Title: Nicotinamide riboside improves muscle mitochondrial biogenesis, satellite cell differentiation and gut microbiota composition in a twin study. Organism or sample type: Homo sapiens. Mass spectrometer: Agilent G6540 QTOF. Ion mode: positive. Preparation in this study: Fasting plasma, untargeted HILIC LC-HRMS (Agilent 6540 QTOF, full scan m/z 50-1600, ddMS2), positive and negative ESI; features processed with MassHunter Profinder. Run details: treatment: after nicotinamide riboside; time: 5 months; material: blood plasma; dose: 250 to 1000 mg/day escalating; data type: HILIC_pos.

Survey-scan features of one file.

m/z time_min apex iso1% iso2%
111.055 0.30 3.8e2 - -
288.227 0.31 4.2e2 - -
280.240 0.31 4.1e2 - -
484.401 0.32 5.1e2 - -
256.177 0.32 5.0e2 - -
172.956 0.32 5.0e2 - -
566.572 0.32 3.9e2 - -
346.134 0.32 3.8e2 - -
337.143 0.33 8.1e2 - -
256.225 0.33 4.9e2 - -
288.253 0.33 4.7e2 - -
196.151 0.33 4.3e2 - -
110.060 0.34 5.9e2 - -
210.160 0.34 5.3e2 - -
498.402 0.34 4.5e2 - -
152.117 0.34 4.3e2 - -
283.173 0.34 4.1e2 - -
92.933 0.35 5.1e2 - -
462.323 0.35 4.5e2 - -
223.218 0.35 3.9e2 - -
272.232 0.36 7.2e2 - -
319.283 0.36 5.0e2 - -
429.340 0.36 4.0e2 - -
746.557 0.36 3.9e2 - -
213.144 0.37 8.0e2 - -
147.983 0.37 7.9e2 - -
277.198 0.37 5.8e2 - -
112.039 0.37 5.4e2 - -
378.326 0.38 1.1e3 36 -
319.286 0.38 5.5e2 - -
392.340 0.38 5.3e2 - -
153.103 0.38 4.9e2 - -
145.076 0.38 4.0e2 - -
74.096 0.39 5.4e2 - -
171.148 0.40 6.0e2 - -
529.428 0.42 2.0e3 - -
501.397 0.42 1.9e3 - -
645.499 0.42 8.4e2 - -
257.227 0.45 1.9e3 - -
283.260 0.45 1.4e3 - -
